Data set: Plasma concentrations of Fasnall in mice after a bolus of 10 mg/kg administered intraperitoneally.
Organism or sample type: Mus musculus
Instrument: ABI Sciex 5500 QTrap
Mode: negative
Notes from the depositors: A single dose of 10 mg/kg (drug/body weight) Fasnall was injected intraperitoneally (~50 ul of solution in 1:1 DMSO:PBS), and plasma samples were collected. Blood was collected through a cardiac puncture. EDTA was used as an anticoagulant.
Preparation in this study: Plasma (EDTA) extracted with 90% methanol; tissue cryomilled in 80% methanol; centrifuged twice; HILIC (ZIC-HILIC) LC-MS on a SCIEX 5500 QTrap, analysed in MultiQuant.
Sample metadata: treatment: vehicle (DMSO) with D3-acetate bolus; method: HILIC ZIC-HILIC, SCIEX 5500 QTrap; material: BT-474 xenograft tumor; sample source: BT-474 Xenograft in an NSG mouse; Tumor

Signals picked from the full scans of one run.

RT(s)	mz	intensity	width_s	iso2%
80	255.230	1.4e5	30	-
81	253.217	1.8e4	20	-
81	227.202	1.2e4	15	-
87	269.249	1.2e4	16	-
89	143.108	2.8e4	15	-
144	88.052	1.1e4	120	-
160	73.030	3.7e4	15	-
186	87.009	3.3e6	12	-
186	71.014	3.0e4	12	-
202	44.998	1.3e6	121	-
202	59.014	5.2e5	75	-
202	59.015	6.7e4	75	-
225	147.045	3.1e4	13	-
229	62.033	4.2e6	75	-
250	71.014	2.4e2	11	-
281	78.960	1.2e3	11	-
322	120.012	2.3e4	6	-
325	78.960	2.1e2	8	-
343	99.009	1.7e3	30	-
352	78.960	1.8e2	18	-
359	120.012	1.7e4	10	-
370	78.960	2.9e2	34	-
375	128.035	6.1e3	11	-
377	102.056	2.4e4	11	-
382	79.957	4.0e5	12	-
384	120.012	1.2e4	22	-
395	88.040	5.3e3	12	-
396	120.012	1.5e4	12	-
405	73.033	8.2e4	11	-
405	99.009	1.0e4	11	-
413	115.004	4.0e3	17	-
416	120.012	8.3e3	15	-
422	120.012	2.2e4	7	-
426	78.960	3.0e2	7	-
427	120.012	1.1e4	23	-
433	74.007	2.9e3	25	-
441	115.004	2.8e5	14	-
441	71.014	9.4e4	10	-
445	71.014	6.6e4	10	-
453	120.012	1.9e4	13	-
466	87.009	1.5e3	47	-
539	173.009	5.0e4	22	-
